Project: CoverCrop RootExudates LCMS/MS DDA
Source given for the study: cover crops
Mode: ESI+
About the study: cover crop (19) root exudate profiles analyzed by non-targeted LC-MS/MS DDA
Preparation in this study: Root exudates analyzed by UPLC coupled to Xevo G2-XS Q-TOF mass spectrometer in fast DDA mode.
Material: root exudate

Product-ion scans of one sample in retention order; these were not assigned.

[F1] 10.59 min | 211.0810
- 196.0882: 100
- 153.0712: 38
- 168.0966: 36
- 196.0968: 31
- 168.0891: 15
- 193.1058: 12
- 181.0612: 11
- 167.0855: 11
- 181.0716: 11
- 197.0908: 10

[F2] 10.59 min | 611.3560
- 297.1828: 100
- 229.1215: 93
- 211.1138: 72
- 315.1978: 40
- 267.1735: 35
- 227.1084: 33
- 611.3496: 29
- 316.1965: 23
- 298.1864: 21
- 240.1161: 20

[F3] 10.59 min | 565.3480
- 211.1122: 100
- 441.7989: 34
- 295.1867: 31
- 519.3245: 30
- 542.3099: 19
- 285.1362: 18
- 442.8161: 18
- 319.1646: 16
- 286.1848: 15
- 305.1637: 15

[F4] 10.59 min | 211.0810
- 196.0871: 100
- 168.0933: 63
- 196.0962: 56
- 153.0735: 32
- 142.0792: 17
- 167.0806: 16
- 181.0661: 14
- 197.0890: 14
- 154.0772: 12
- 183.0886: 12

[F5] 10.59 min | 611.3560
- 297.1883: 100
- 315.1959: 31
- 229.1224: 26
- 227.1065: 22
- 611.3484: 21
- 548.3757: 18
- 298.1989: 16
- 229.1320: 12
- 583.3708: 9
- 211.1165: 9

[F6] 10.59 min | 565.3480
- 423.2164: 100
- 211.1196: 67
- 441.7980: 67
- 468.1110: 61
- 442.8043: 48
- 100.1094: 45
- 542.8192: 43
- 177.1084: 41
- 211.1058: 39
- 271.1168: 38

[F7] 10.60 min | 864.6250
- 864.6236: 100
- 847.6008: 20
- 848.6036: 11
- 133.0871: 8
- 301.2759: 6
- 257.2441: 6
- 221.1465: 4
- 89.0615: 4
- 177.1085: 4
- 257.2536: 4

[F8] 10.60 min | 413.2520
- 133.0965: 100
- 142.9399: 77
- 188.9905: 75
- 144.0754: 72
- 239.1041: 70
- 107.0823: 55
- 333.2047: 55
- 305.1925: 47
- 360.2856: 47
- 396.2875: 47

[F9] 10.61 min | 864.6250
- 864.6251: 100
- 133.0859: 13
- 847.5966: 13
- 848.6077: 8
- 177.1188: 7
- 221.1418: 6
- 257.2440: 5
- 89.0561: 3
- 175.0948: 2
- 89.0655: 2

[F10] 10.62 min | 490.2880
- 335.1818: 100
- 191.1813: 53
- 472.3242: 49
- 422.2173: 45
- 473.4144: 45
- 415.2741: 43
- 289.1807: 42
- 460.8038: 41
- 95.0874: 39
- 354.2075: 35

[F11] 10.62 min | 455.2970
- 142.1166: 100
- 321.1884: 89
- 133.1093: 72
- 183.1145: 64
- 367.1933: 64
- 147.1222: 58
- 239.1346: 55
- 283.1343: 53
- 133.0830: 51
- 320.1940: 51

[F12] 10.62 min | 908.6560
- 908.6493: 100
- 301.2789: 7
- 891.6229: 6
- 257.2558: 6
- 178.1313: 6
- 297.1938: 5
- 900.7687: 5
- 86.9559: 5
- 133.0909: 5
- 133.0803: 4

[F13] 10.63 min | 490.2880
- 490.2852: 100
- 450.2516: 86
- 309.1441: 43
- 449.2705: 39
- 233.1548: 38
- 362.2167: 38
- 368.9615: 37
- 211.1147: 36
- 243.1805: 35
- 373.2810: 33

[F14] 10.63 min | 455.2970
- 279.1809: 100
- 269.1653: 92
- 181.1015: 88
- 455.2928: 81
- 137.1312: 65
- 81.0721: 64
- 367.2233: 64
- 334.6659: 61
- 91.0585: 56
- 361.2860: 55

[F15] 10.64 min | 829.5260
- 829.5295: 100
- 791.4451: 7
- 783.3906: 4
- 645.2812: 4
- 695.3123: 4
- 488.2074: 4
- 521.2198: 4
- 650.7540: 4
- 518.2869: 3
- 165.1333: 3

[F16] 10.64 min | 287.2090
- 105.0728: 100
- 157.1089: 90
- 119.0890: 58
- 161.1342: 54
- 273.1566: 54
- 135.1209: 50
- 95.0845: 48
- 119.0534: 47
- 131.0903: 47
- 109.1014: 46

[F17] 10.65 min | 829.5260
- 445.3213: 100
- 275.2917: 93
- 614.8145: 78
- 793.4463: 76
- 761.4218: 68
- 717.4357: 63
- 821.0188: 61
- 389.1988: 59
- 533.1858: 59
- 788.3329: 59

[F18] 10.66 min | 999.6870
- 999.6880: 100
- 758.9399: 3
- 957.2902: 3
- 916.9734: 2
- 915.4245: 2
- 140.0757: 2
- 653.3585: 2
- 568.6674: 2
- 671.3718: 2
- 510.0149: 2

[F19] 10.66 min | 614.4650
- 133.0866: 100
- 89.0589: 99
- 177.1080: 73
- 597.4456: 56
- 598.4711: 49
- 415.2646: 38
- 309.1308: 37
- 554.4533: 37
- 598.4581: 30
- 185.1285: 28

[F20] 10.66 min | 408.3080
- 367.2180: 100
- 351.1981: 92
- 363.3008: 53
- 361.2747: 49
- 157.9860: 48
- 287.1396: 46
- 121.1085: 45
- 103.0422: 41
- 127.9958: 39
- 285.1459: 36

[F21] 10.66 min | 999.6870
- 999.6836: 100
- 983.0186: 2
- 584.9544: 2
- 833.9186: 2
- 237.1346: 2
- 700.4484: 1
- 886.5041: 1
- 715.3806: 1
- 546.1054: 1
- 248.0928: 1

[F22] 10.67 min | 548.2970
- 334.2179: 100
- 548.2950: 10
- 335.2162: 6
- 508.2834: 4
- 173.1171: 4
- 284.1805: 4
- 99.0822: 4
- 530.3468: 3
- 335.2313: 3
- 321.1656: 3

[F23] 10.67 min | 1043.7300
- 1032.9146: 100
- 1030.5361: 82
- 665.5607: 73
- 943.7346: 71
- 977.8978: 71
- 644.4307: 67
- 623.4266: 57
- 909.5145: 57
- 517.8290: 53
- 905.3936: 53

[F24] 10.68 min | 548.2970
- 334.2163: 100
- 335.2180: 26
- 279.2035: 8
- 215.1260: 5
- 379.1751: 5
- 293.1276: 5
- 123.1107: 4
- 416.3571: 4
- 425.2413: 4
- 184.9689: 3

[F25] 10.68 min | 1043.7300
- 900.9358: 100
- 901.9605: 61
- 325.1713: 51
- 845.3179: 49
- 893.9585: 46
- 483.8753: 40
- 1033.2363: 39
- 413.1352: 36
- 906.2173: 36
- 869.4860: 35

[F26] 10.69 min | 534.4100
- 255.2351: 100
- 260.1736: 49
- 489.2812: 34
- 149.0329: 26
- 282.1619: 25
- 327.1812: 24
- 357.0617: 24
- 486.3435: 24
- 272.0668: 23
- 423.6906: 23

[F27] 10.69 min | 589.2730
- 279.1744: 100
- 241.1217: 98
- 319.1749: 85
- 280.2074: 34
- 308.1436: 34
- 488.1960: 31
- 464.0618: 31
- 166.0902: 29
- 320.1708: 28
- 95.0839: 26

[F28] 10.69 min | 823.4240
- 823.4239: 100
- 671.3563: 6
- 744.6272: 6
- 807.5422: 5
- 807.5715: 5
- 580.6479: 5
- 610.7545: 4
- 368.2639: 3
- 699.9480: 3
- 280.1827: 3

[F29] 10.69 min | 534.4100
- 255.2229: 100
- 211.1079: 88
- 255.2370: 77
- 362.8984: 57
- 109.0991: 41
- 227.1108: 40
- 319.2044: 40
- 363.1983: 40
- 288.2282: 39
- 367.2060: 37

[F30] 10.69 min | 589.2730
- 279.1776: 100
- 322.6939: 75
- 241.1241: 66
- 242.1293: 56
- 503.1776: 45
- 549.2543: 44
- 274.2176: 35
- 319.1729: 33
- 458.2095: 32
- 211.1165: 31

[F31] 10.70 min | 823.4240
- 823.4313: 100
- 790.4904: 11
- 406.9292: 7
- 662.5231: 7
- 245.1641: 7
- 349.2786: 7
- 237.1258: 6
- 782.9316: 5
- 716.2468: 5
- 482.1962: 4

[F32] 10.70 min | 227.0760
- 212.0836: 100
- 165.0704: 22
- 166.0762: 21
- 209.0967: 21
- 141.0681: 15
- 181.1003: 12
- 184.0948: 11
- 213.0864: 9
- 143.0879: 9
- 184.0848: 9

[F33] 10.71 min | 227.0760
- 212.0831: 100
- 165.0720: 30
- 166.0781: 17
- 209.0980: 17
- 128.0625: 13
- 213.0880: 12
- 184.0867: 12
- 156.0972: 11
- 143.0898: 9
- 141.0694: 8

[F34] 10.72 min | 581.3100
- 435.2853: 100
- 211.1159: 72
- 279.1761: 67
- 133.0992: 51
- 211.1074: 39
- 435.2588: 38
- 565.2520: 36
- 554.3342: 35
- 89.0629: 34
- 207.0722: 34

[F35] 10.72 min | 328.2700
- 188.1446: 100
- 311.1742: 99
- 141.0755: 97
- 275.1498: 77
- 155.0860: 74
- 189.1546: 71
- 253.1706: 67
- 283.1640: 62
- 189.0889: 55
- 242.1075: 55

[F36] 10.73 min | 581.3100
- 101.0573: 100
- 101.0664: 92
- 331.3398: 90
- 353.1328: 85
- 237.1301: 80
- 497.3120: 73
- 271.2597: 68
- 375.3038: 68
- 211.1135: 66
- 495.0838: 66

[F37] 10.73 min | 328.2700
- 213.1402: 100
- 259.1048: 84
- 236.1319: 83
- 145.1050: 71
- 228.1844: 64
- 185.0988: 59
- 277.2045: 59
- 288.2455: 59
- 167.0033: 51
- 98.1093: 48

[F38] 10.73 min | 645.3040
- 333.1472: 100
- 334.1519: 14
- 645.3076: 12
- 459.2944: 10
- 351.1628: 6
- 317.1557: 5
- 628.4084: 4
- 281.1943: 4
- 381.3233: 3
- 89.0588: 3

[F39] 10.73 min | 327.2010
- 253.1038: 100
- 310.1696: 64
- 258.1295: 52
- 212.0691: 35
- 201.0955: 31
- 240.0951: 31
- 208.1245: 28
- 227.1081: 28
- 287.1642: 27
- 286.2834: 27

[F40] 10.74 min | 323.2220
- 225.0843: 100
- 91.0597: 66
- 83.0315: 52
- 138.9755: 45
- 121.1076: 41
- 252.1694: 36
- 163.0740: 34
- 308.0912: 33
- 214.1616: 31
- 235.1308: 30

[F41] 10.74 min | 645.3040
- 333.1469: 100
- 334.1534: 22
- 518.2681: 7
- 437.1342: 5
- 447.0691: 5
- 317.1548: 4
- 618.7243: 4
- 363.1179: 4
- 213.0962: 4
- 411.1649: 4

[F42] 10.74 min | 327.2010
- 253.1016: 100
- 241.1442: 83
- 226.1264: 80
- 240.1528: 80
- 193.1906: 77
- 201.0937: 77
- 282.2131: 72
- 204.1398: 69
- 267.1177: 69
- 238.1506: 67

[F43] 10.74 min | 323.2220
- 239.1507: 100
- 149.1390: 65
- 119.0861: 64
- 137.1345: 50
- 163.1493: 48
- 119.0963: 43
- 125.0963: 40
- 209.0952: 40
- 282.2162: 35
- 161.1273: 30

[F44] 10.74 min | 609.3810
- 312.2009: 100
- 538.1849: 87
- 299.2007: 80
- 175.1033: 72
- 211.1141: 72
- 402.2365: 59
- 295.1756: 52
- 333.1061: 50
- 297.1767: 45
- 570.7755: 45

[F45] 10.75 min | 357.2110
- 239.1445: 100
- 191.8644: 98
- 316.2484: 98
- 81.0743: 93
- 317.0476: 87
- 145.1082: 67
- 264.9493: 67
- 207.9723: 62
- 316.2678: 62
- 171.0760: 60

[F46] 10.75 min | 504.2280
- 224.1218: 100
- 211.1117: 55
- 225.1219: 29
- 209.0969: 10
- 464.3008: 10
- 396.0616: 7
- 272.1740: 7
- 101.1233: 7
- 210.0997: 7
- 212.1202: 7

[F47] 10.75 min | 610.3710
- 312.2006: 100
- 211.1133: 70
- 299.2056: 51
- 610.3657: 36
- 297.1871: 36
- 501.1574: 34
- 551.3040: 27
- 224.1255: 26
- 282.0637: 23
- 280.1825: 20

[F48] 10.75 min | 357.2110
- 175.0613: 100
- 135.1189: 90
- 317.1584: 77
- 284.7844: 76
- 317.2757: 64
- 149.0619: 62
- 161.1336: 59
- 215.1192: 58
- 316.2623: 58
- 125.0931: 56

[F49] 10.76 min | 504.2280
- 211.1119: 100
- 224.1204: 94
- 85.1097: 10
- 463.2379: 9
- 463.3056: 9
- 212.1160: 7
- 474.3661: 7
- 383.1271: 7
- 225.1346: 7
- 293.0328: 6

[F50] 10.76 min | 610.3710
- 312.1949: 100
- 312.2095: 91
- 211.1187: 62
- 245.2010: 61
- 299.2072: 59
- 610.3768: 54
- 299.1955: 50
- 281.2040: 34
- 593.3422: 32
- 297.1956: 32

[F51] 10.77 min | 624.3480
- 279.1770: 100
- 211.1106: 99
- 607.3348: 33
- 313.1832: 28
- 295.1730: 26
- 525.2753: 20
- 579.3534: 19
- 266.1796: 18
- 280.1794: 18
- 608.3793: 17

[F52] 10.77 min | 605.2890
- 323.1473: 100
- 605.2894: 22
- 324.1596: 11
- 565.3077: 8
- 520.3035: 8
- 465.3718: 7
- 347.1841: 7
- 57.0789: 6
- 157.0565: 5
- 293.1153: 5

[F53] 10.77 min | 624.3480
- 211.1117: 100
- 279.1804: 33
- 211.1230: 31
- 311.1614: 12
- 535.2039: 11
- 607.3626: 10
- 362.7806: 10
- 451.3137: 9
- 583.2440: 8
- 257.1501: 7

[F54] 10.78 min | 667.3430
- 667.3369: 100
- 327.2462: 21
- 105.0692: 15
- 651.2512: 13
- 353.1647: 10
- 292.1655: 10
- 522.1548: 10
- 474.2292: 10
- 650.4639: 9
- 264.1910: 9

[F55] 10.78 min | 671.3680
- 589.2245: 100
- 361.0775: 81
- 653.3698: 73
- 257.1236: 70
- 576.3143: 65
- 631.3196: 64
- 662.4023: 57
- 339.1618: 52
- 443.2877: 51
- 628.9200: 43

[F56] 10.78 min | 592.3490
- 429.6979: 100
- 465.0478: 91
- 489.2802: 64
- 211.1157: 61
- 298.1924: 61
- 281.1606: 60
- 574.3196: 51
- 391.2711: 43
- 297.1834: 42
- 379.1999: 42

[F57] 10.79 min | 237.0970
- 207.0840: 100
- 221.0979: 33
- 222.1019: 21
- 223.1434: 18
- 165.0751: 18
- 208.0782: 16
- 178.0768: 12
- 209.0976: 10
- 223.1028: 10
- 96.9774: 9

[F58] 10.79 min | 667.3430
- 564.9948: 100
- 461.2927: 75
- 582.7507: 73
- 627.1982: 56
- 627.0656: 48
- 305.2498: 42
- 353.1749: 42
- 348.1907: 41
- 525.0847: 35
- 526.4310: 34

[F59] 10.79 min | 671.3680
- 487.2780: 100
- 329.2499: 65
- 541.2974: 62
- 241.1293: 55
- 643.3416: 49
- 295.1678: 41
- 626.2532: 41
- 625.3404: 40
- 631.3932: 38
- 133.0834: 37

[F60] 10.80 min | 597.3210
- 517.3605: 100
- 518.3818: 60
- 385.1826: 51
- 447.7310: 39
- 177.1186: 38
- 350.6929: 36
- 127.1510: 35
- 213.0875: 32
- 281.1196: 30
- 556.4205: 30
